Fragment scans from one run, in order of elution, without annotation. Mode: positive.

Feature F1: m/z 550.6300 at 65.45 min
531.7639:18 532.7692:100 533.6733:32

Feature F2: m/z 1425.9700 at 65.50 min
574.7177:17 575.7333:26 576.6876:29 577.7765:17 823.7582:17 847.6798:14 848.7832:34 849.7592:70 850.7076:86 851.7704:100 852.8759:39 853.7750:15 877.7773:25 879.6805:13

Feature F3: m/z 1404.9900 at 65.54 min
577.6545:57 706.9458:53 804.8064:45 812.8739:66 820.8748:65 831.7356:50 868.8507:49 1224.5651:50 1306.5050:46 1356.2009:100 1358.3469:49 1365.7239:48 1386.6357:85 1387.9822:97

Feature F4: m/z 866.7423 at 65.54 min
120.9661:9 146.9815:38 184.0731:100 207.9977:70 264.2688:4 496.5428:4 497.5491:3 659.5955:15 661.6061:12 681.5778:9 683.5634:14 683.6607:44 690.9125:3 807.6481:26

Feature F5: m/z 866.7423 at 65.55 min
496.7549:7 659.8867:8 681.7922:8 683.8545:9 686.9301:16 725.8894:7 758.0057:6 769.1810:4 779.7560:9 807.0229:13 807.8962:100 834.9896:5 848.9755:75 850.0048:4

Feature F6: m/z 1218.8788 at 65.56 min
561.7338:55 616.6195:43 630.9561:29 658.5917:26 715.0023:31 731.9805:28 733.0771:94 799.5653:34 1057.1863:43 1159.3655:54 1161.2014:30 1172.3506:27 1200.7687:62 1201.3691:100

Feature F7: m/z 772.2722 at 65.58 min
149.0448:57 167.0553:21 184.0731:78 221.0840:100 225.0426:82 227.0220:5 239.0946:65 281.0510:27 285.0092:4 295.1028:36 299.0615:51 313.1136:7 355.0696:12 369.1216:14

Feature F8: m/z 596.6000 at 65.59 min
239.2368:11 240.2400:9 267.2679:18 268.2715:18 282.2791:71 295.2994:13 296.3032:18 300.2896:100 310.3104:35 312.3259:35 324.3347:10 328.3207:48 340.3573:76 578.5828:15

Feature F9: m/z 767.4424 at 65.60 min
291.3547:8 340.1620:39 392.3404:8 626.7560:8 646.9113:8 668.8032:9 709.8057:10 710.9838:9 711.7687:37 723.7311:30 724.8774:9 748.8209:32 750.0642:100 750.7129:69

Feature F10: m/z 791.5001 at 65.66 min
184.2063:8 322.1246:51 323.1415:10 605.8699:13 606.7812:22 607.7407:100 651.7904:12 668.8789:43 672.9027:9 693.8646:7 749.8263:12 774.1093:16 775.1228:57 775.7506:70

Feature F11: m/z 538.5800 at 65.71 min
284.2951:37 285.2985:44 286.3013:5 299.3138:2 519.5706:2 538.5841:100

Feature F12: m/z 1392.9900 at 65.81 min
362.6795:58 471.0739:72 806.7373:76 818.6797:58 876.8660:65 1029.5173:58 1084.3435:67 1102.3894:88 1104.2164:61 1151.4022:77 1252.5802:74 1302.4761:88 1319.3737:99 1375.7738:100

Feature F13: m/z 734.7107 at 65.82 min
184.1750:100 185.1228:6 435.6604:8 519.6832:26 545.6625:7 547.8076:9 573.7302:48 658.9340:27 676.2493:7 676.9142:39 699.9990:12 716.0139:14 717.0050:30 717.9222:55

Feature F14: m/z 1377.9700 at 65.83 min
582.7445:56 740.9988:47 775.8329:86 830.8500:57 838.1633:100 1013.2476:57 1040.3652:56 1175.2957:52 1176.1088:47 1193.3003:63 1243.4792:50 1315.8176:87 1348.4261:54 1360.4865:79

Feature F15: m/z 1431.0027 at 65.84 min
671.2172:34 852.0494:86 858.0016:54 863.3303:34 867.9478:53 1073.3002:35 1134.4424:39 1149.8792:62 1154.4769:36 1280.1862:42 1385.9756:53 1387.3857:37 1413.2511:100 1422.6642:99

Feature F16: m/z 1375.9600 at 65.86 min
659.8676:38 752.5334:100 772.8429:81 873.6282:55 954.0431:32 1080.6869:55 1243.9988:43 1245.4269:33 1269.8180:41 1289.3246:65 1316.5857:35 1357.5410:67 1358.5154:52 1360.5891:33

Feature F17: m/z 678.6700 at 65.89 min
620.8951:6 642.8561:3 659.9152:8 660.9019:100 661.8144:15

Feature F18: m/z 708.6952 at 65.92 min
439.5342:25 465.5239:13 491.5802:6 547.8170:5 603.7753:13 632.8671:6 650.7412:20 652.7406:10 663.6206:5 672.7201:8 673.8411:5 689.9978:10 690.9269:100 691.8838:19

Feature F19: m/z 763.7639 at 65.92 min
124.9996:2 184.0732:100 185.0769:23 186.0775:11

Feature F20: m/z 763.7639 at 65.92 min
184.1743:47 185.1769:12 507.5706:7 577.9186:17 578.7736:100 622.8827:72 659.0472:11 665.8381:8 676.9172:15 704.0315:15 705.9540:9 729.0050:8 745.8982:66 746.9124:31

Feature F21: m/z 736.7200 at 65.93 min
184.0730:100 185.0765:28 186.0773:12 272.8752:3 292.3129:2 468.4112:3 562.3116:3 669.7244:3 716.2252:3

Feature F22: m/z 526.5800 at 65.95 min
507.9312:100 508.8167:6

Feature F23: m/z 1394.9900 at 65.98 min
296.2694:28 573.6377:33 575.4823:52 600.5408:37 790.8168:27 801.9062:46 820.9596:29 821.6949:34 822.7214:54 847.8097:25 850.7338:100 992.3021:23 1022.3304:24 1372.5912:24

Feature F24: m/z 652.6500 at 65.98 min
340.7194:3 356.7077:4 482.8107:3 589.9329:6 591.8709:3 606.8876:22 616.8946:7 633.9656:9 634.9009:100 635.8700:15

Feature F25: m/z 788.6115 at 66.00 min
184.1586:100 185.2220:5 364.4331:4 365.4485:4 392.4773:5 393.4721:6 603.7437:49 647.8512:34 729.0413:2 769.9712:11 770.9727:13 771.9293:2

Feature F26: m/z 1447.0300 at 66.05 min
547.7600:4 575.7410:48 576.8115:4 717.7690:5 843.6801:4 844.9838:8 853.8198:69 854.8267:26 871.7572:100 872.8776:63 881.8058:5 899.7936:10 900.8406:6 1402.3711:4

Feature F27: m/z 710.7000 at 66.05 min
440.5015:8 441.4696:12 468.6777:4 482.7037:6 483.6651:7 634.9099:11 647.8955:6 652.8284:25 653.7192:47 654.7201:100 674.9792:5 691.9767:29 692.8964:56 693.9220:11

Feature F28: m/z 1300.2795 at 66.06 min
646.7168:47 677.1383:42 714.8175:55 825.9656:79 921.2715:57 973.3221:44 1024.9092:53 1058.0051:74 1171.4159:52 1213.2251:45 1230.0792:76 1244.2473:45 1283.2562:66 1284.2021:100

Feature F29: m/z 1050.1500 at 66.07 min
524.5756:49 525.5794:100 526.5827:49

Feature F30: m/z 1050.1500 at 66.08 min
524.8253:64 525.7850:100 526.7825:40

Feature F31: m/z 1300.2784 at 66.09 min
411.3217:21 496.3152:30 558.7250:19 650.8156:30 679.9060:29 694.6282:48 698.7505:21 711.8563:29 776.4301:44 825.5251:27 900.6725:30 1188.3319:35 1282.3878:100 1283.5720:50

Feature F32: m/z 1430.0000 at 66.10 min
579.8026:58 835.8367:53 840.6405:47 850.8589:60 852.7643:52 854.6584:61 868.2007:50 954.9586:53 1092.0709:50 1320.7125:70 1355.6643:85 1391.6909:49 1408.9635:61 1412.6060:100

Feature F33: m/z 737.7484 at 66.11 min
605.9125:7 633.9842:6 644.1555:6 651.9091:11 662.8282:6 675.9053:9 680.9023:14 681.8644:8 682.7468:24 702.9102:14 703.7704:29 720.8810:100 721.8489:39 722.8212:6

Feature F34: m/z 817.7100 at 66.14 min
184.2109:100 185.2141:4 631.8907:4 632.8286:38 633.7787:2 676.9768:3 800.0532:17

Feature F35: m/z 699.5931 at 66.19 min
357.3879:41 375.3802:14 429.4403:100 447.4220:3 681.7294:50

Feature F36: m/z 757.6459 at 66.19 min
364.3945:16 393.4561:18 419.4285:7 616.7869:7 641.0043:7 644.9967:6 660.0189:7 697.9659:9 699.0508:10 699.8289:90 721.9412:9 739.0245:11 739.9192:100 740.8970:9

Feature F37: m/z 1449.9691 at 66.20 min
573.7394:8 575.7220:31 576.6975:14 601.7010:33 602.7394:16 603.7860:6 847.7179:22 848.7119:11 849.7535:90 850.7170:42 875.7399:100 876.7520:48 877.7427:23 878.7637:11

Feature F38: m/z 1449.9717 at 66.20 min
573.7122:8 575.6888:31 601.7305:33 603.8073:5 821.6952:4 831.8103:4 847.6849:21 848.7975:5 849.7015:92 857.7665:5 875.7264:100 876.7592:5 877.7430:19 903.8710:7

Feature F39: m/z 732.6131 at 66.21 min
102.9849:16 120.9954:62 124.9998:2 184.0732:100 193.0162:11

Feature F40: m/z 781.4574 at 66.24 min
293.3522:3 340.1641:47 388.6980:4 408.3730:8 409.4581:3 656.9387:4 722.2655:4 722.9131:3 725.8064:5 763.0634:8 764.3860:100

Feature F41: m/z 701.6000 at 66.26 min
97.1013:9 105.0006:100 106.0039:13 106.9963:45 111.1172:3 177.0217:2

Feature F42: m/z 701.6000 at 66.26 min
357.4340:38 358.4432:48 359.4196:30 376.4505:17 413.5090:2 429.4772:57 430.4727:100 431.4712:71 432.3970:2 448.5129:2 681.6826:6 682.8309:78 683.8165:75

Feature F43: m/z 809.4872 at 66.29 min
626.8387:12 684.9968:23 689.9504:12 697.7900:14 711.9298:43 749.8340:15 750.8616:100 752.2062:14 752.9543:16 754.0120:65 765.8759:23 766.9348:36 791.0630:13 791.9463:41

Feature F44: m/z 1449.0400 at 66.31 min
573.6981:61 602.6882:48 847.7072:75 848.7583:64 849.8186:100 850.7460:78 854.7183:27 855.6757:42 872.7412:50 873.8813:84 874.8121:62 875.7488:95 1403.5809:29 1431.4991:33

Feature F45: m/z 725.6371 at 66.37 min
248.2932:11 594.6818:25 608.9039:54 627.8756:13 666.0447:15 666.7430:15 667.8737:15 669.7563:48 681.8054:19 682.7644:9 698.0334:10 706.9429:78 707.8965:100 708.7101:21

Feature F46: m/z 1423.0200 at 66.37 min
548.7773:11 573.8247:18 574.7736:24 575.6921:37 576.7704:44 804.8739:13 821.8293:26 847.7091:68 848.7773:94 849.7970:100 850.7756:75 874.8766:20 875.7683:34 876.8623:20

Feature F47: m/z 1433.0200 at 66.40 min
822.2086:53 857.8414:64 864.8832:45 906.2268:80 1120.5778:58 1227.6699:90 1275.1992:44 1330.0615:44 1374.7489:48 1383.8577:63 1385.6312:86 1386.7509:47 1415.0912:100 1428.7504:72

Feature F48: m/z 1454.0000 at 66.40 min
576.6808:25 602.7692:40 603.7631:23 604.8623:25 848.7833:30 849.7881:44 850.7150:94 851.7561:84 852.6840:51 875.7855:32 876.8036:64 877.7546:100 878.7045:82 879.7947:56

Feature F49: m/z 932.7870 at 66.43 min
549.7122:8 577.7714:12 603.7432:22 615.7148:16 631.7088:5 851.9805:8 870.0569:11 880.0388:13 882.0342:100 898.0343:55 899.1467:6 914.1818:7 915.0953:32 916.0393:11

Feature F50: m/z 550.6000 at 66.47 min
256.2634:3 284.2947:100 294.3154:2 296.3311:2 300.3259:3 312.3262:3 532.5836:3

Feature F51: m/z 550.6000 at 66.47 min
285.0565:47 531.8179:20 532.8026:100

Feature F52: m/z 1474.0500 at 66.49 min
601.7465:33 849.8052:37 854.7281:37 871.7255:60 872.7456:72 873.7307:80 875.7948:59 879.8051:37 880.8167:41 881.7179:36 897.7328:54 898.7424:100 899.7231:80 901.7802:34

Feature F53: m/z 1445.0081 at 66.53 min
814.9294:21 843.7251:34 848.7692:24 850.7561:31 851.8621:23 855.0560:24 867.7600:18 868.7905:17 869.7640:100 871.7363:46 872.8969:31 897.7250:24 1424.2257:35 1426.5842:23

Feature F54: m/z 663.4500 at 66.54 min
95.0856:44 97.1014:42 109.1012:49 123.1170:31 267.2876:30 284.2945:42 285.2985:75 644.6608:100

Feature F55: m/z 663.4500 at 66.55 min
551.5075:15 607.5961:100 644.8844:18 645.8884:9

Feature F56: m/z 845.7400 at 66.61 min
184.1658:100 185.1767:16 186.1363:5 659.7632:4 660.8156:34 827.1373:6 828.0420:40

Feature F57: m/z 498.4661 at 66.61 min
339.5016:100

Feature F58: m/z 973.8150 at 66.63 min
615.7004:8 857.1359:3 871.9740:7 880.0767:3 898.1248:5 913.6852:5 914.8745:6 916.0552:5 937.4709:7 940.4093:3 941.9015:3 955.1118:14 956.0989:100 957.0472:7

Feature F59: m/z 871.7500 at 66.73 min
184.1540:100 185.1759:10 575.6890:2 615.7292:14 686.9615:10 811.9016:2 812.8428:2 853.1637:8 854.0468:41

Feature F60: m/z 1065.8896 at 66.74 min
433.5028:7 473.5197:9 505.5429:58 561.7238:24 702.8054:3 825.9141:7 994.1244:15 1017.1643:5 1034.1760:100

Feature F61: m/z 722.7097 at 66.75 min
184.1180:5 449.5473:3 467.5526:3 524.7971:3 577.7583:3 646.8416:10 659.9586:3 664.8878:18 676.9315:2 686.9131:7 687.9393:4 704.0258:13 704.9275:100 705.8518:23

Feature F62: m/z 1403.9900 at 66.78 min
315.2264:51 549.8040:48 615.4548:47 783.8350:59 827.0330:84 831.7540:100 853.8058:83 948.6853:72 1066.2836:78 1277.7506:48 1316.0880:54 1369.0026:49 1372.5131:82 1386.2748:55

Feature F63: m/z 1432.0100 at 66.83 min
339.6886:61 576.1858:60 603.7908:83 839.8430:74 856.8252:100 871.9247:75 885.9752:89 967.3477:61 1200.2086:79 1251.4484:54 1379.1987:51 1405.8126:48 1413.6239:55 1414.5652:97

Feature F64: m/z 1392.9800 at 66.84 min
666.6210:38 849.6508:47 967.1925:34 1033.7301:26 1036.1943:27 1061.2433:26 1065.4243:41 1081.1820:33 1134.4994:49 1180.4086:29 1335.1396:77 1374.4696:51 1375.6035:100 1383.7753:35

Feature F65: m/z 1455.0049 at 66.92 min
576.7339:31 577.6512:29 604.7426:38 605.7806:33 849.6777:23 850.7628:75 851.8031:93 852.7435:66 853.7472:25 877.7302:25 878.8302:71 879.7189:100 880.7565:89 881.8009:31

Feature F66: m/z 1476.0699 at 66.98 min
575.7616:17 601.7351:41 849.7480:32 854.7075:20 871.7220:20 872.7902:37 873.7529:36 875.7731:100 877.8237:25 882.8121:19 899.7666:26 900.7709:47 901.8517:57 903.7952:17

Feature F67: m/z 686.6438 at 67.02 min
384.4532:13 385.4258:13 429.2419:21 430.3037:15 431.2455:37 432.2097:10 523.7100:13 537.8224:8 627.8606:8 628.7599:29 651.8047:38 667.8715:24 668.9192:100 669.9337:77

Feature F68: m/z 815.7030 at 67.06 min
184.1558:100 185.1579:3 364.4128:31 365.4025:18 390.4638:2 392.4288:56 393.4644:42 630.7614:10 797.9305:68 798.9844:3

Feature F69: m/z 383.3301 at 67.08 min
113.1209:27 143.1293:25 145.1843:29 155.1987:22 175.1326:46 271.3126:81 322.3950:24 324.2708:35 327.2648:100 354.1921:33 364.6784:73

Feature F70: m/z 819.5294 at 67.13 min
184.0500:21 185.0525:7 322.1462:32 444.7693:4 445.6606:100 446.4433:6 461.9796:5 634.8081:27 699.9198:4 721.9792:7 761.4426:8 801.0593:19 802.0795:42 802.8098:34

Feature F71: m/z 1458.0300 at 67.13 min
603.9198:44 605.7415:43 837.6201:38 851.7751:43 853.8663:63 855.9148:39 880.9943:87 881.8676:89 882.8369:51 883.6527:38 1097.0598:26 1232.7136:24 1399.2445:54 1440.4023:100

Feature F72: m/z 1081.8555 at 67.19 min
470.5696:32 478.4292:29 495.5959:17 507.5745:14 520.6444:27 522.6083:17 523.6117:19 603.7924:28 781.7054:53 1024.2272:20 1049.2047:76 1050.1951:100 1063.2366:44 1064.3007:88

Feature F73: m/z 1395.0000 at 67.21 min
547.7000:25 604.6804:24 810.0082:25 821.8994:42 822.7297:80 847.7601:100 848.8398:46 1033.4626:24 1325.3143:24 1363.2574:35 1364.4666:25 1377.1049:40 1377.7321:65 1378.5438:23

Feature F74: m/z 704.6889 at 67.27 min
95.0855:4 97.1011:4 109.1012:4 111.1169:3 123.1167:3 184.0731:100 185.0768:8 264.2688:3 292.2997:4 310.3093:3 339.2900:2 340.2917:2 341.2974:2 686.6748:8

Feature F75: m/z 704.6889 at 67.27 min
184.1358:11 364.3595:3 365.3736:5 366.4508:4 644.9595:3 647.9701:2 668.8993:3 685.9864:10 686.9067:100 687.8362:6

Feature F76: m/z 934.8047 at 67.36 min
577.6531:17 601.7543:13 603.8302:13 605.7389:8 615.7584:8 617.6827:20 643.7495:9 743.8217:10 882.0514:23 884.0099:100 899.9802:51 901.0936:8 917.0339:38 917.9951:10

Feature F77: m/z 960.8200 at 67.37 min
577.6995:45 603.7343:20 605.7690:11 641.7831:11 643.7407:30 880.0010:11 882.1306:21 898.1178:11 908.1117:23 910.1328:100 926.0474:93 942.1896:14 943.1455:63 944.0848:68

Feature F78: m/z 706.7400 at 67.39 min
184.0883:25 338.4077:4 564.6534:7 565.8044:2 580.6891:3 643.9241:2 646.9707:3 648.3821:3 648.9945:5 661.8351:4 671.0901:3 688.0168:8 688.9231:100 689.9141:24

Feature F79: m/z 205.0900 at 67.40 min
60.9242:24 84.9508:13 104.1025:40 105.0940:49 105.9931:14 121.1077:47 123.0974:14 133.1425:26 135.1617:100 137.0090:11 146.0053:16 164.1365:18 188.2209:21 203.2470:31

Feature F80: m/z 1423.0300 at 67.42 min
573.7676:30 575.0602:9 575.7808:23 576.7240:9 601.7916:13 821.6022:29 822.8378:21 829.7645:8 847.8024:49 848.7745:52 849.7488:39 850.7269:100 875.8944:15 876.8527:15

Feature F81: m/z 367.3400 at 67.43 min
133.0985:50 145.1268:86 147.1541:64 159.1796:74 173.1698:41 187.2175:40 213.2451:31 219.2293:65 227.2739:38 241.2389:74 255.2713:61 257.2751:32 273.3223:31 349.4164:100

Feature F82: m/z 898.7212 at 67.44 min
184.1136:100 603.7537:6 604.7670:5 614.7405:5 615.6821:13 616.6961:21 634.7321:6 641.7531:7 713.8840:22 839.1560:5 840.9973:14 880.1067:20 881.0544:38 881.9714:10

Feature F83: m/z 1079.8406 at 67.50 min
184.0732:100 473.3533:9 501.3830:9 502.3853:10 525.5829:7 526.5843:5 538.5946:7 539.5954:16 540.5968:16 541.5955:6 553.6093:8 629.5388:7 630.5616:9 733.0608:5

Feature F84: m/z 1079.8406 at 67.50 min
538.9186:29 539.7528:86 540.7383:100 541.7495:45 553.5715:47 554.7455:37 630.7877:37 632.7346:30 667.6178:35 779.7434:64 1022.2047:36 1048.2300:64 1061.3489:61 1062.2551:84

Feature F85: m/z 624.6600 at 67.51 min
267.2681:15 268.2715:21 269.2746:8 296.3303:4 300.3259:3 323.3307:9 324.3342:20 325.3373:11 352.3936:4 356.3888:3 368.3887:10 451.5066:5 606.6562:3 624.6637:100

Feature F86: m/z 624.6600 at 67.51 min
352.6676:7 451.7924:9 568.8920:8 588.8851:8 605.8895:27 606.9103:100

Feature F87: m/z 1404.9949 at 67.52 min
635.4506:55 696.6656:41 803.8547:40 829.0687:49 1082.0809:54 1099.3658:42 1344.7349:52 1345.8583:61 1346.6776:67 1348.5835:52 1370.2904:84 1387.5959:67 1388.5780:100 1389.4160:89

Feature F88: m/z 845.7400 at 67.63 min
184.0891:100 184.9956:10 659.9092:6 660.8077:53 704.9624:7 785.9410:2 827.2413:3 828.0651:26

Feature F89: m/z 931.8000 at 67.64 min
604.8195:22 630.9054:20 649.8860:24 869.2794:21 872.2117:27 873.1974:19 874.1426:31 875.8829:15 886.4697:17 896.2251:26 897.1667:34 913.4330:76 914.1541:100 915.0770:30

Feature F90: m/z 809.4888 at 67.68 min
251.3152:3 321.3632:4 340.1546:75 418.4373:3 452.6564:7 685.0795:4 685.8690:3 749.9983:9 750.8979:8 752.0144:3 753.9589:8 790.8270:9 792.0399:63 792.6947:100

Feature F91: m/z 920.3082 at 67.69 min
146.9817:21 149.0448:65 167.0552:19 221.0840:100 222.0846:25 225.0427:83 226.0433:20 239.0946:60 240.0955:15 264.2688:20 281.0512:23 295.1028:25 299.0614:48 300.0625:20

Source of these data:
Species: Homo sapiens
Instrument: LTQ Orbitrap Velos
Study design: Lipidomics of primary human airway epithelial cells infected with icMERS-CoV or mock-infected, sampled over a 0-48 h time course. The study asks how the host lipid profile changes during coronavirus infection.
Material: primary human airway epithelial cells
Method: lipidomics LC-MS/MS positive mode, HSS T3 column, LTQ Orbitrap Velos
Treatment: icMERS-CoV infection
Time: 12 h
Project: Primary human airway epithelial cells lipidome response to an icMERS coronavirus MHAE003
